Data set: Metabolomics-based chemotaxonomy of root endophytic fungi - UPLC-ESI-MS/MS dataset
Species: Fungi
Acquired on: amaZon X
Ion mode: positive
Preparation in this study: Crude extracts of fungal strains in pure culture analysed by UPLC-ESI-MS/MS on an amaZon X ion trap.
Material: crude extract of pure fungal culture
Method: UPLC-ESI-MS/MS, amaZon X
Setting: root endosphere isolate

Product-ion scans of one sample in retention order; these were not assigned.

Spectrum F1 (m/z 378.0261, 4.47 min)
110.0949|13 184.9902|4 192.9049|6 193.1506|6 203.0262|6 250.1271|4 266.0661|4 332.1025|8
334.0970|6 343.0292|4 358.0803|15 359.1255|100 360.1594|38 361.1627|8

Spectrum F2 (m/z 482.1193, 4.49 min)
231.1226|8 232.1375|5 233.1949|8 320.0845|5 434.2671|7 444.2550|18 445.2415|7 452.2057|6
454.1028|28 455.1158|5 462.2404|100 463.2076|39 464.1353|16 465.1740|6

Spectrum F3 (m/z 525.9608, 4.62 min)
218.0008|23 248.0012|100 248.9809|17 259.0350|42 291.1801|25 407.0924|45 408.1185|44 409.0475|27
425.9734|31 437.0550|17 467.9941|14 507.9929|15 509.0759|15 511.0290|58

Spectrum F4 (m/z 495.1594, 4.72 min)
257.1060|31 258.0782|11 259.0481|100 260.0430|9 475.1699|2 476.2471|2 478.1144|2

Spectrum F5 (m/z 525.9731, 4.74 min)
257.1049|26 259.0851|100 260.0932|16 289.0963|18 291.0894|52 468.9787|7 488.1533|10 490.1241|11
491.1150|9 506.1742|45 507.1359|38 508.1107|27 509.0942|24 510.0837|9

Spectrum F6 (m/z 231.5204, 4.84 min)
109.0812|8 121.1106|4 137.0804|6 143.1413|4 145.1027|9 157.0734|6 159.0842|10 161.0978|10
175.0787|37 185.0909|16 189.0653|8 203.1224|100 204.1414|8 213.1372|19

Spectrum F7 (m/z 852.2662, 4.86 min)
532.1157|13 536.1659|38 550.0742|32 554.1605|15 566.0826|23 568.0853|89 584.0742|11 585.1113|64
586.1094|16 797.9586|12 814.1368|19 815.1715|11 816.1585|100 834.1960|59

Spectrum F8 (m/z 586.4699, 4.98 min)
473.1311|19 474.1188|5 502.1465|4 503.1355|4 519.1231|5 520.0903|100 521.0625|48 522.1151|7
538.0928|25 539.0656|9 550.0969|10 551.0555|5 568.0807|21 569.0891|6

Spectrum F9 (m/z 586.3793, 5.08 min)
289.1331|10 473.1281|31 503.1179|12 519.1251|10 520.1090|100 521.0820|54 522.1080|7 538.0780|17
550.1141|24 551.1439|16 552.1030|7 567.1354|11 568.0825|87 569.0719|39

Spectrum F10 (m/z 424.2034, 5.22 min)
158.0851|2 231.0863|8 232.1761|2 233.1328|2 288.1353|2 370.1810|2 388.1943|11 389.1744|3
406.1824|100 407.1622|25 408.1998|2

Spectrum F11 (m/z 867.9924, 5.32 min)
396.3334|2 398.3966|2 414.3181|37 415.3016|8 577.2439|2 622.1158|2 722.3891|100 723.3967|73
724.4150|8 866.4672|22

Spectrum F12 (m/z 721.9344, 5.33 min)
414.3318|47 415.3102|24 416.3014|3 448.1399|3 453.1126|6 575.2429|3 576.2871|100 577.3482|39
578.3579|9 675.0778|2 687.1746|2 702.1315|2 704.3236|4 720.3571|83

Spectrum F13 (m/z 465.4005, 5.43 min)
159.0957|12 205.1428|8 215.1039|16 217.1592|14 233.1221|50 245.1093|9 309.1829|7 419.2696|19
420.2924|8 429.2676|11 435.1739|13 437.2585|22 447.2229|100 448.2352|33

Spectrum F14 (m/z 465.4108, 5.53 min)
215.0940|13 217.1845|9 233.1461|38 313.1677|13 419.2872|22 420.0398|11 430.2007|19 435.2510|13
437.2559|26 438.1615|9 446.2174|16 447.2509|100 448.1913|46 449.2104|11

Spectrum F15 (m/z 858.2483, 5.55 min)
426.0876|19 444.0727|21 506.1632|30 508.1762|15 518.1583|48 524.1653|16 536.1403|96 552.2037|20
554.1210|100 570.1268|27 572.0800|32 588.1212|30 589.1133|21 590.0735|65

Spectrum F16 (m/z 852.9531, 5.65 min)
398.3160|27 399.2768|12 399.4427|8 706.4285|75 707.4235|100 708.4011|31

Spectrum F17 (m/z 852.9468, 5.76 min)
398.3468|25 399.3591|19 400.3503|6 706.4332|74 707.3342|100 708.4208|55

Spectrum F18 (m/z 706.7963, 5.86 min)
380.2607|7 381.3640|3 398.3514|75 399.3221|28 400.3033|4 439.1156|4 560.3527|100 561.3520|56
562.3258|23 688.1940|3 689.2013|6

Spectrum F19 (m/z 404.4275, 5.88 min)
246.1034|4 266.1316|5 294.0931|6 340.1976|4 344.1693|5 358.1784|20 359.1854|4 368.1401|3
376.1544|14 377.1742|4 378.2019|2 386.1815|100 387.1369|27 388.1486|10

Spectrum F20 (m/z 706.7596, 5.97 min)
398.3713|43 399.3288|19 560.3172|100 561.3303|42 669.0660|15 670.1525|17 672.1741|12 674.2590|23
675.2342|31 687.0629|39 688.2465|18 688.9930|14 689.1815|23 690.2326|41

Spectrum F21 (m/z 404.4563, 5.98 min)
235.1944|4 246.1046|3 294.0445|3 316.1399|2 340.1610|3 344.1647|4 357.1442|7 358.1825|18
359.2045|4 360.0721|2 376.2001|16 386.1452|100 387.1542|19 388.1604|5

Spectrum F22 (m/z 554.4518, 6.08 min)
215.1409|19 287.9993|5 322.0648|6 488.1542|19 489.1104|4 500.1500|30 501.1290|12 502.1986|4
518.1384|93 519.1232|46 520.1582|15 536.1255|100 537.1136|29 538.1058|14

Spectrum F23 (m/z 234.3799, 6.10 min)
109.0997|5 119.1104|7 145.1141|6 147.1855|8 159.0928|10 161.0847|5 163.1157|5 177.0970|8
187.1464|27 191.1349|5 205.1090|8 215.1061|100 216.1109|20 217.1687|6

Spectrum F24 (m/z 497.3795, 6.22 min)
175.1031|9 203.1860|15 213.1446|12 227.1141|8 231.1208|86 232.1164|13 249.1204|28 415.2431|9
443.2249|24 444.2097|8 461.2437|35 462.1910|10 479.1985|100 480.1585|25

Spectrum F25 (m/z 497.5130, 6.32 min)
175.0632|7 203.1508|15 213.0294|8 227.0970|8 231.1089|60 232.1402|12 249.1191|21 443.2160|22
444.1824|8 461.2340|35 462.2417|9 478.7211|6 479.1956|100 480.1672|20

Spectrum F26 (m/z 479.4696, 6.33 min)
203.1017|28 213.1104|17 215.0750|9 217.1769|12 229.0502|12 231.1132|100 371.1440|8 415.1466|11
433.1173|13 443.1970|22 444.2479|14 449.2714|14 461.2014|85 462.2520|25

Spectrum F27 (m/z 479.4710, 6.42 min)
175.1162|12 203.1199|35 213.1472|22 215.1576|15 217.1257|12 229.0952|10 231.1172|93 232.0978|14
249.1035|12 433.2372|28 443.2373|36 444.2450|10 461.2019|100 462.2178|27

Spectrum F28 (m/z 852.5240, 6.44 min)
429.0500|26 447.0689|23 504.0938|34 520.1339|14 522.1390|90 523.1166|22 550.1511|74 551.0938|23
568.1097|100 569.0933|27 586.0262|77 587.0641|15 833.8953|28 834.1731|53

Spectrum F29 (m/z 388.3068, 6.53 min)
202.1585|3 230.1308|3 252.1313|5 280.1232|10 306.1295|3 332.1180|15 342.1793|7 343.1319|3
346.0625|3 360.1704|100 361.1789|23 362.1689|3 370.1786|34 371.1623|11

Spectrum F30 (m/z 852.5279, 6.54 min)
429.1020|22 447.0844|28 504.1636|27 522.1456|58 532.1365|14 550.1129|54 551.1287|15 568.0867|100
569.0642|26 586.0802|55 587.1255|11 816.2185|13 834.2252|56 835.1089|15

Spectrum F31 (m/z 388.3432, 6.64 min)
252.0837|5 278.1226|5 280.0793|11 324.1728|5 332.1132|9 342.1637|24 343.1644|5 346.1592|4
352.2200|5 360.1924|85 361.1631|22 370.1780|100 371.1585|26 372.1210|3

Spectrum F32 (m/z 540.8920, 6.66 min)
273.1167|8 275.1566|100 276.1330|10 289.0988|9 290.0644|3 403.1447|3 506.2338|4 507.0768|3
512.2269|40 513.2133|12 521.1364|16 522.1132|16 523.1553|13 524.1022|12

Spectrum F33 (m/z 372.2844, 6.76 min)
218.0584|3 236.1352|6 264.0960|5 282.1798|3 308.2258|3 316.1211|14 326.1971|21 327.1534|4
336.1389|3 344.1852|100 345.1780|26 346.1932|3 354.1729|43 355.1774|8

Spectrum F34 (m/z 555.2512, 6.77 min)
289.0935|100 290.1310|16 420.1574|4 428.1290|2 430.1462|2 454.9869|3 508.1705|6 518.1836|3
520.1481|4 524.2323|3 536.0963|15 537.1428|8 538.1633|12 539.2023|2

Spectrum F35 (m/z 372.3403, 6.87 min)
201.1035|4 219.0756|7 236.1121|7 264.1254|6 282.2082|8 308.2323|4 316.1563|13 326.1868|47
327.1832|11 336.1754|5 344.1785|100 345.1761|19 354.1476|53 355.1649|12

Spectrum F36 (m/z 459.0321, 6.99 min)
241.0705|88 313.2451|10 403.1874|11 421.2361|26 422.2181|11 423.2685|29 425.1540|31 426.1417|17
429.1369|12 430.2735|16 439.2088|100 440.1382|35 441.2296|64 442.2146|17

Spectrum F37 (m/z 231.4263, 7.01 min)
145.1671|3 147.0624|3 149.0029|2 157.0651|12 171.1348|10 175.0743|77 176.0751|9 185.0715|8
195.1515|2 199.0524|2 203.2124|2 213.1002|100 214.0870|10 215.1610|2

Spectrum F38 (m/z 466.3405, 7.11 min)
401.0145|3 405.0350|3 407.1236|2 420.0484|2 422.1021|3 423.0274|6 424.0525|2 430.0638|27
431.0600|7 432.0894|3 447.1164|2 448.0763|100 449.0539|34 450.0255|6

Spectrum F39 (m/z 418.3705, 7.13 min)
344.0702|3 358.1723|13 359.1303|2 360.1362|1 385.7676|1 386.1679|100 387.1531|28 388.0676|4
390.2358|4

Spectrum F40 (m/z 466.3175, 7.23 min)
403.9850|2 405.0620|3 406.9993|3 420.1019|2 422.9977|5 423.9888|2 430.0453|30 431.0687|10
432.0676|2 437.0409|3 447.0928|3 448.0529|100 449.0591|37 450.0119|7

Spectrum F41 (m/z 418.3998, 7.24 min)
344.1032|3 345.1577|1 358.1646|16 359.1868|5 360.1289|1 368.1387|1 386.1535|100 387.1628|23
388.1930|6 389.1787|1 390.1511|2 399.2702|2 400.1578|2 402.1371|1

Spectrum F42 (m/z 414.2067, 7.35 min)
338.0153|5 353.0016|4 368.0460|46 369.0399|8 370.9736|5 373.0660|9 389.1723|3 396.0183|100
397.0337|22 398.0404|4 399.0341|12 400.0521|5 407.1244|10 407.3936|10

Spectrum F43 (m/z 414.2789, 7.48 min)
150.1467|100 161.0970|12 178.9507|13 191.1713|9 203.0687|7 204.1568|100 221.1273|7 271.1427|9
326.2513|10 382.2749|48 383.3830|12 396.3201|79 397.3455|37 398.2879|8

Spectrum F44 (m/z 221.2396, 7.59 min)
121.0947|6 147.0212|2 161.0672|13 162.0895|6 163.1810|2 175.1112|25 176.1136|2 177.1146|23
178.1118|2 201.0807|1 203.0870|100 204.0995|12

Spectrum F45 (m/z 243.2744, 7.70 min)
169.0528|55 171.1263|88 172.0141|37 172.1810|21 185.1725|53 186.1779|23 197.1373|41 207.1782|42
213.0531|50 214.9738|43 220.0217|64 223.1465|100 225.0806|64 226.0237|33

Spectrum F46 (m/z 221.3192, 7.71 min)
121.1429|6 122.1392|2 147.1453|1 161.1110|15 162.1104|6 163.1280|3 175.1472|23 176.1086|2
177.1284|11 178.1353|1 201.1565|1 203.0980|100 204.0893|6

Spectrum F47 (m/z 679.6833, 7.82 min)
523.2606|8 538.2838|12 548.2799|19 552.3038|8 633.2964|56 634.2700|17 635.2581|10 651.3105|93
652.3251|48 653.2680|18 660.1885|15 661.2706|100 662.2533|43 663.1630|15

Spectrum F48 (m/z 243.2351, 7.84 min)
142.1782|23 147.1779|26 168.0207|21 181.0219|31 184.0888|100 185.0340|45 185.9722|25 188.0683|64
196.0012|19 199.0849|24 213.1266|43 225.2326|27 228.0141|36 234.0867|24

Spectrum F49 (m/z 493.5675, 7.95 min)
243.1213|19 273.0770|50 430.2708|12 447.2538|14 448.1935|12 457.2061|15 458.2444|17 461.1394|23
462.1151|10 464.2459|18 475.1727|100 476.1644|59 477.1818|23 478.0464|13

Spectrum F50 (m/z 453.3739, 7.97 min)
265.1400|5 283.1534|3 315.1123|3 363.1646|3 365.2137|3 391.2226|2 409.1983|6 417.1580|30
418.1672|11 419.2664|3 434.1066|3 435.1917|100 436.1404|30 437.1891|10

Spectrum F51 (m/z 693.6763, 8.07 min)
552.2689|23 553.3204|12 562.2390|16 594.3528|11 595.3229|7 647.3196|49 648.3068|25 649.2901|9
665.3463|95 666.3067|47 667.3616|10 675.2649|100 676.2780|43 677.3007|12

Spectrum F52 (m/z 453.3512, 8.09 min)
291.1311|8 350.1702|8 363.1335|8 375.3073|17 391.2514|8 393.2306|15 406.1438|8 416.1193|10
417.1798|26 418.1198|13 434.1761|96 435.1540|100 436.1511|39 437.1645|17

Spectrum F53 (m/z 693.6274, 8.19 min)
552.2562|25 553.2679|13 562.2931|27 563.2585|10 580.2744|9 594.2767|11 647.3140|53 648.3094|27
665.3461|100 666.3065|57 667.3109|9 675.2571|82 676.2765|31 677.2406|10

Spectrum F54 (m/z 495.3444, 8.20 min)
229.1559|14 271.1038|100 289.0615|27 394.2152|37 430.2411|33 431.1595|27 448.2015|15 449.2034|15
458.1938|33 459.1894|24 476.2455|45 477.1811|81 478.1924|32 479.1782|20

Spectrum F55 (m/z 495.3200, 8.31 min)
271.0745|42 394.1113|18 448.1771|26 458.2283|26 459.2009|18 460.2384|16 464.1358|33 465.1696|31
466.2003|30 475.2560|23 476.1967|95 477.2061|100 478.1681|68 479.1931|25

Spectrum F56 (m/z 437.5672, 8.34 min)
231.1200|19 277.1328|9 303.0615|32 303.9612|7 338.0765|9 379.0736|9 401.1728|10 402.1900|11
408.1739|13 409.1574|7 418.1861|35 419.1748|100 420.1861|33 421.1762|9

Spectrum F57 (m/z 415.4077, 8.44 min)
117.0962|3 119.1257|100 120.0934|6 126.9889|5 133.1308|15 151.1085|3 247.0029|7 259.0420|4
277.0076|12 279.1420|8 295.0486|45 295.9773|3 397.0818|15 398.1666|3

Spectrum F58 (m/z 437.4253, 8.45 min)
190.0217|4 243.0141|4 270.1155|5 303.0748|100 303.9959|15 331.2420|4 363.2208|4 403.1828|4
407.1163|16 417.3039|4 418.0330|6 419.2584|9 420.2025|4 421.1810|6

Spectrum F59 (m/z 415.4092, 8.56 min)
117.1131|4 119.1463|100 120.1013|7 127.0484|6 133.1253|14 151.1162|4 247.0565|6 259.0427|5
277.0544|9 279.0801|6 295.0663|27 296.0887|8 397.1694|22 398.0992|4

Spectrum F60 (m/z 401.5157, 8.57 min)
271.0994|11 272.1235|1 289.0835|100 290.0853|17 291.1372|2

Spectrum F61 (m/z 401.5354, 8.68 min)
257.0340|2 271.1346|12 287.0945|4 289.0737|100 290.0773|16 291.0490|2 355.1448|2 358.9001|1
362.0252|1 373.0945|1 382.2758|2 383.1425|6 384.1743|3 385.1203|2

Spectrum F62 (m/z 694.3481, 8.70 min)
401.1630|8 426.1347|23 629.1377|8 647.2410|10 647.7802|8 648.2378|13 649.2494|14 665.3087|14
666.2932|12 674.2595|30 675.2340|35 676.2095|100 677.2009|32 678.2173|12

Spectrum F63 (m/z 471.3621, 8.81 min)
221.1429|5 285.1354|5 303.1621|4 321.1339|5 339.1862|5 373.2311|8 374.2549|4 391.2441|78
392.2426|24 409.2370|100 410.2385|24 435.2260|9 453.1922|51 454.1671|15

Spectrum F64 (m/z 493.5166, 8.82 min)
229.1108|5 393.1488|37 394.1290|10 413.1872|9 431.2229|67 432.2136|25 449.2299|100 450.2703|30
457.2652|9 458.1954|6 474.1560|5 475.2028|60 476.1945|25 477.1530|16

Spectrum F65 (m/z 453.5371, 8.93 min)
175.1396|100 176.1035|12 279.1782|5 285.1371|15 286.1325|4 303.1685|4 329.0979|6 355.2220|5
373.1964|15 374.2242|5 417.1847|13 418.1972|4 435.1069|4 436.1437|3

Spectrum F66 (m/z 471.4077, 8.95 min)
207.0698|17 247.1278|15 300.1676|8 391.2278|21 392.3168|9 409.2601|35 410.3090|10 417.1968|10
435.1850|18 452.2280|15 453.1695|100 454.1348|46 454.9567|7 455.3254|12

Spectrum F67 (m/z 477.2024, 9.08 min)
257.1074|18 285.1082|32 286.0860|14 419.0521|19 431.2083|13 431.9756|13 440.2611|22 457.2251|74
458.2483|67 459.2176|100 460.2475|58 461.2369|23 467.1649|18 475.2981|21

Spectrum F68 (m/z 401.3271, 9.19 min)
237.0452|4 271.1110|22 287.0479|6 289.0899|100 290.1291|16 363.3343|3 370.1167|9 371.1963|5
373.1121|8 382.2016|9 382.3874|3 383.2285|19 384.2237|7 388.0742|3

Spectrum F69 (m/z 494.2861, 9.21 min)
184.0606|23 446.2373|14 447.1592|7 448.2537|14 456.2234|14 457.2173|12 458.2204|13 464.2025|12
466.2746|21 474.2185|82 475.2097|46 476.2412|100 477.2205|55 478.2075|11

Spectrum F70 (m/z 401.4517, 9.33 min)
153.0706|4 243.0890|6 259.1104|12 271.1204|37 272.0919|4 287.0590|12 289.0857|100 290.1098|17
291.1253|3 373.1513|11 374.2324|6 382.3896|4 383.1124|9 384.0830|4

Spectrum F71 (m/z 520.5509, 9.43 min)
184.0608|100 185.1093|5 186.0179|1 256.9283|1 258.0499|2 271.1143|1 366.2671|1 485.1569|1
501.0194|2 502.2530|91 503.2685|35 504.3492|2 512.6000|2

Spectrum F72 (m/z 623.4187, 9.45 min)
369.1158|55 370.1298|10 423.1556|100 424.2063|31 425.0919|10 441.1595|19 477.1987|75 478.1970|14
495.1913|60 496.1948|22 551.1495|84 552.1323|35 569.1679|81 570.1434|24

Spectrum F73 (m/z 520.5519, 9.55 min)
184.0523|29 185.0811|2 259.0491|2 271.1003|2 273.0790|1 289.1066|1 459.2401|1 484.3004|1
501.2019|4 502.2837|100 503.2804|29 504.2542|5

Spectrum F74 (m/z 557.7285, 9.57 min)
267.2286|14 335.0611|19 397.3639|17 415.3185|16 423.2639|18 456.4608|16 473.3094|15 521.3939|46
523.2798|23 538.6771|17 539.3177|100 540.2699|17 540.4791|19 541.1542|23

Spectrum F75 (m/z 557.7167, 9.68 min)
333.1864|14 335.1623|16 353.1583|19 423.3975|11 503.4611|12 521.4177|56 522.3698|24 537.1987|18
538.2109|30 539.2590|100 539.5278|14 540.1736|52 540.4402|32 541.1499|22

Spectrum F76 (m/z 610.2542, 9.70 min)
330.1487|16 332.1388|100 333.1322|20 334.1702|17 346.1715|10 499.2121|33 500.1688|10 525.2100|9
539.2500|11 540.1843|7 590.2227|13 591.1725|11 592.2640|20 593.2386|8

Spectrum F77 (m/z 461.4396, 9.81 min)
215.1909|41 228.0376|34 229.0770|55 243.0897|46 255.1043|71 305.0246|19 351.9417|13 407.2012|13
414.0415|38 426.2003|22 442.2160|86 443.2044|100 444.1514|36 445.1947|38

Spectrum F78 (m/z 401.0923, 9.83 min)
153.1817|4 243.0431|4 258.9477|4 271.0677|15 289.1084|46 290.0631|6 296.2650|100 297.2672|16
381.1900|12 382.1499|14 382.3628|15 383.3341|9 384.1300|5 387.9405|3

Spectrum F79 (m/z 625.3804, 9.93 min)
199.1130|27 243.0666|28 271.0930|28 287.1052|45 347.1311|25 375.1604|100 376.1918|25 391.1459|51
392.1975|17 419.1762|28 513.1893|94 514.2413|24 553.1654|23 606.1045|19

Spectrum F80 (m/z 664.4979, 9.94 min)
277.1855|15 321.1350|5 351.1785|5 535.1805|8 551.2744|8 563.1266|5 607.2764|12 608.2808|8
645.2468|5 646.3773|4 647.2916|100 648.1104|19 648.3719|16 649.2920|4

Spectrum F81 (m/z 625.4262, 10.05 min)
331.1766|23 375.0480|26 376.1695|20 391.2124|31 419.1549|29 513.2064|52 578.1770|100 580.1003|26
606.0999|46 607.1373|56 607.4156|26 608.3446|57 609.2308|33 614.2158|23

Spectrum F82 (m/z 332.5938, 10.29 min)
121.1054|1 143.1282|2 161.1041|2 189.0929|3 240.2567|100 241.2470|20 243.2233|2 253.1419|7
271.1221|17 271.2205|3 272.1041|4 304.2259|2 313.1888|5 314.0506|2

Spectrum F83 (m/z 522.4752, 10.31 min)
184.0580|28 185.0152|2 273.1512|11 274.0866|2 275.1141|3 289.1216|32 290.1007|4 301.1358|15
302.1264|4 339.2900|3 504.2766|100 505.2705|34 506.2126|8 506.3716|2

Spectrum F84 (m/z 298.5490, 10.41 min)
153.1469|18 179.9592|30 180.9863|4 223.1729|5 258.9280|47 261.0417|2 263.0839|26 268.2115|32
279.1554|31 279.9747|100 281.1781|51

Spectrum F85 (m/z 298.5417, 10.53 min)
149.1933|7 155.1471|7 163.0704|19 165.0542|11 180.0311|29 182.0105|8 184.1746|9 253.2517|30
262.2611|7 271.1158|12 278.7569|9 279.2625|100 280.0207|95 281.0561|11

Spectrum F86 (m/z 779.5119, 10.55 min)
401.2267|100 402.2357|11 511.1324|7 513.1902|14 733.2708|10 741.5011|8 742.2102|8 742.3975|7
759.4072|48 760.3369|33 761.2983|29 761.6128|6 762.2299|16 777.3825|8

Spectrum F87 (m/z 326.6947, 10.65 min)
100.1154|1 184.1820|2 186.2140|100 187.1885|16 296.2275|12

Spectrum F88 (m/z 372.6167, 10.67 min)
120.1498|82 227.1519|8 283.3415|13 296.3281|25 324.9798|7 328.2796|100 329.3495|22 345.2512|7
346.0974|9 353.0986|17 354.2738|21 355.2355|23 356.1907|55 363.8655|8

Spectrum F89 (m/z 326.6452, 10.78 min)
296.3416|100 297.3275|22 309.1507|1

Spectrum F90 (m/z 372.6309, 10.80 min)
233.1726|5 269.1021|5 296.3423|6 309.0483|5 326.3916|5 327.1983|9 328.3770|11 344.1832|10
344.8640|5 353.2522|100 354.2416|74 355.2993|16 357.0420|5 360.2094|5

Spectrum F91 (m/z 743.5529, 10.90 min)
241.0749|5 441.1827|7 459.1384|11 477.1880|100 478.1607|33 495.1203|14 496.1630|6 537.2220|11
633.0840|5 696.2055|7 723.2969|5 724.2202|10 725.3305|10 741.3844|9
